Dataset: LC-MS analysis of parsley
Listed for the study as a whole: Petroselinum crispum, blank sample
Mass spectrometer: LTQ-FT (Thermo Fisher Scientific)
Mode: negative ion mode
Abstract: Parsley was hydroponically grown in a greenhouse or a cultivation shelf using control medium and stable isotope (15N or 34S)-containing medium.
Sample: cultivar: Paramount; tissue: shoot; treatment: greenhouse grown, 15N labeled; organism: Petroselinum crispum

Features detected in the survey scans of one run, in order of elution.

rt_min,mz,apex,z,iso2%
58.82,963.3293,2.7e4,1,18
58.82,1009.3344,1.7e4,1,16
58.99,903.3082,3.1e4,-,-
58.99,949.3131,2.2e4,1,15
58.99,735.2142,1.9e4,1,10
58.99,677.2661,1.8e4,1,20
59.07,669.3853,2.9e4,1,8
59.07,673.3075,2.2e4,1,-
59.16,1231.3505,2.9e4,1,23
59.29,779.1822,3.7e4,1,10
59.29,735.1924,1.8e4,1,9
59.38,1087.3083,3.1e4,1,23
59.46,857.2514,2.6e4,1,-
59.46,755.3850,1.8e4,1,9
59.46,333.1922,1.6e4,1,-
59.60,763.2085,2.1e4,1,9
59.64,1175.3146,2.0e4,1,-
59.69,943.2664,4.0e4,1,16
59.79,1174.3111,5.5e4,-,-
59.79,799.2458,1.9e4,1,10
59.79,937.3138,1.8e4,1,14
60.08,737.3595,2.9e4,1,8
60.08,925.4806,2.4e4,1,13
60.17,857.2510,2.0e4,1,-
60.35,1173.3074,9.5e4,-,-
60.62,647.2649,9.5e4,1,5
60.86,564.1562,2.4e4,2,-
60.86,799.2456,1.7e4,1,10
60.90,586.1511,1.9e4,-,-
60.90,933.3186,1.8e4,1,13
61.18,651.1352,5.7e4,1,5
61.51,933.3392,2.8e4,1,12
61.74,793.4368,5.9e4,1,10
61.88,855.3854,8.2e4,1,9
61.88,809.3807,2.0e4,1,9
62.31,557.2603,3.6e4,1,3
62.59,1115.5009,4.4e4,1,15
62.74,242.1764,3.9e4,1,-
63.41,1035.4844,9.2e4,1,14
63.45,269.0458,4.8e4,1,1
63.89,761.2079,3.8e4,1,8
63.98,795.2495,3.0e4,1,12
64.18,913.4291,1.7e4,1,13
64.23,926.4474,2.3e4,-,-
64.36,703.1657,7.0e4,1,6
64.46,1117.5274,2.1e4,1,19
64.66,617.1663,2.1e4,1,6
64.90,761.2075,2.5e4,1,9
65.00,363.1813,2.0e4,-,-
65.24,885.4195,1.9e4,1,10
65.29,703.1655,5.7e4,1,7
65.54,647.3280,7.4e4,1,5
65.78,1117.5277,1.7e4,1,19
65.88,1029.4883,1.8e4,1,14
66.08,927.4306,2.7e4,1,10
66.48,1017.4748,5.9e4,1,14
66.48,1035.4849,2.0e4,1,-
66.53,859.2809,4.1e4,1,10
66.99,703.1658,2.0e4,1,8
67.14,929.4588,2.5e4,1,10
67.24,803.4060,4.3e4,1,10
67.29,955.4247,2.8e4,1,12
67.34,849.4114,1.7e4,1,12
67.59,883.4166,2.6e4,1,12
67.69,605.1509,7.7e4,1,5
67.69,649.1403,7.6e4,1,5
67.74,989.4800,5.4e4,1,11
67.79,841.4299,1.7e4,1,11
69.24,695.3487,2.9e4,1,5
69.39,955.4739,4.4e4,1,12
70.08,613.3227,4.6e4,1,5
70.34,551.2348,3.2e4,1,4
70.64,955.4739,3.6e4,1,11
70.73,649.3074,4.3e4,1,5
71.28,605.1509,8.6e4,1,4
71.28,649.1405,7.2e4,1,4
71.59,923.3117,7.8e4,1,14
72.08,397.1355,2.9e4,1,-
72.08,711.3366,1.9e4,1,27
73.27,507.2966,3.6e4,1,-
73.27,249.1863,2.1e4,1,-
73.31,1017.5631,1.8e4,1,23
73.40,737.3527,7.1e4,1,8
73.48,721.3642,7.2e4,1,9
73.48,675.3590,3.0e4,1,9
73.60,503.1495,5.2e4,1,6
73.64,1060.2157,2.4e4,1,32
73.72,475.2594,2.7e4,1,-
74.01,221.1549,2.9e4,1,-
74.14,236.1057,5.8e4,1,-
74.18,587.3586,5.1e4,1,6
74.18,221.1549,4.8e4,1,-
74.18,220.1471,2.8e4,1,-
74.23,236.1056,6.0e4,1,-
74.45,531.2812,2.6e4,1,3
74.95,475.2594,9.7e4,1,1
75.20,905.3015,1.7e4,1,-
75.40,563.3119,5.8e4,1,3
75.73,251.0717,2.5e4,-,-
75.92,642.3579,2.9e4,-,-
76.06,641.3541,9.2e4,-,-
76.15,835.4374,3.1e4,1,12
76.15,447.2392,1.7e4,1,-
76.35,677.3748,8.1e4,1,5
76.55,605.1514,4.0e4,1,4
76.55,649.1411,3.1e4,1,5
76.64,503.2913,2.2e4,1,2
76.79,713.2590,8.7e4,1,6
77.05,727.2387,2.5e4,1,7
77.31,505.2806,7.6e4,1,3
77.86,723.3800,2.2e4,1,7
77.96,533.2966,7.5e4,1,3
77.96,487.2915,1.7e4,1,-
78.30,279.2332,3.6e4,1,-
79.08,433.2598,1.9e4,1,-
79.48,397.1356,2.2e4,1,-
79.57,1131.6583,4.2e4,1,18
79.66,955.5575,2.6e4,1,13
79.66,279.2333,2.0e4,1,-
79.81,483.2731,1.9e4,-,-
80.05,853.4220,3.3e4,1,12
80.50,505.3068,5.0e4,1,3
81.10,513.3070,7.6e4,1,3
81.10,277.2177,2.2e4,1,-
81.35,653.3753,4.7e4,1,5
81.50,605.1510,8.2e4,1,3
81.50,649.1409,5.2e4,1,5
81.98,1085.6573,5.2e4,1,17
81.98,564.3310,2.5e4,-,-
82.30,559.3125,2.9e4,1,5
82.71,783.4114,2.4e4,1,10
82.71,693.3850,1.9e4,1,-
82.76,655.3697,2.8e4,1,6
83.08,863.4945,3.0e4,1,14
83.28,371.2229,1.6e4,1,-
83.55,907.5566,4.5e4,1,10
83.55,255.2333,2.0e4,1,-
83.55,452.2786,1.7e4,1,12
83.59,533.1820,2.0e4,1,5
84.26,825.5410,3.1e4,1,-
84.72,741.4057,4.9e4,1,7
84.72,695.4007,4.8e4,1,6
85.24,605.1514,4.9e4,1,4
85.24,649.1412,2.5e4,1,6
85.55,841.4946,2.4e4,1,12
85.91,479.2912,2.8e4,-,-
86.01,773.4324,4.0e4,1,7
86.01,695.4012,2.1e4,1,7
86.21,561.3281,6.6e4,1,4
86.26,515.3230,1.7e4,1,-
86.47,681.3854,3.8e4,1,6
86.67,521.2656,2.2e4,1,-
86.97,540.3311,2.5e4,1,4
87.02,1037.6572,5.4e4,1,13
87.54,649.1408,6.3e4,1,6
87.83,567.3435,3.8e4,1,3
88.67,743.4863,2.0e4,-,-
89.39,685.3803,4.2e4,1,5
89.59,459.2755,2.0e4,1,-
89.64,785.4325,1.6e4,1,-
89.84,567.3434,5.8e4,1,4
89.99,483.2732,2.0e4,-,-
90.40,459.2754,1.7e4,1,3
91.16,753.4067,2.8e4,1,8
91.16,651.4012,1.6e4,1,5
92.52,711.3961,3.2e4,1,8
92.63,927.4959,1.6e4,1,16
94.10,757.4374,4.8e4,1,8
94.50,649.1411,3.3e4,1,9
95.22,447.2243,3.2e4,1,-
95.27,715.3831,5.9e4,1,24
95.32,1405.8304,2.2e4,1,38
95.90,691.4062,5.7e4,1,6
95.90,727.3827,1.6e4,1,27
96.00,663.4270,2.1e4,1,7
96.83,679.4064,3.8e4,-,-
97.13,845.4851,2.0e4,1,13
97.71,845.4843,6.6e4,1,13
98.19,605.1515,6.0e4,1,4
98.19,1088.7959,2.0e4,1,26
98.33,845.4844,5.7e4,1,11
99.42,821.4693,2.2e4,1,11
99.47,681.4217,7.3e4,1,7
99.61,727.4271,3.1e4,1,8
100.07,547.2708,1.7e4,1,-
100.12,739.4272,1.9e4,1,14
100.12,775.4638,1.7e4,1,14
100.16,811.4408,1.7e4,1,25
100.20,340.2411,1.7e4,1,-
100.24,447.2521,4.3e4,1,-
100.24,785.4696,1.7e4,1,-
100.37,997.5743,2.7e4,1,18
100.41,709.4814,5.4e4,-,-
100.46,649.1416,2.1e4,1,9
100.58,893.5117,2.3e4,1,17
100.71,821.4694,6.7e4,1,14
100.71,743.4144,5.4e4,1,27
100.79,677.4063,4.2e4,1,8
101.13,271.2283,1.8e4,1,-
101.22,710.4850,2.2e4,-,-
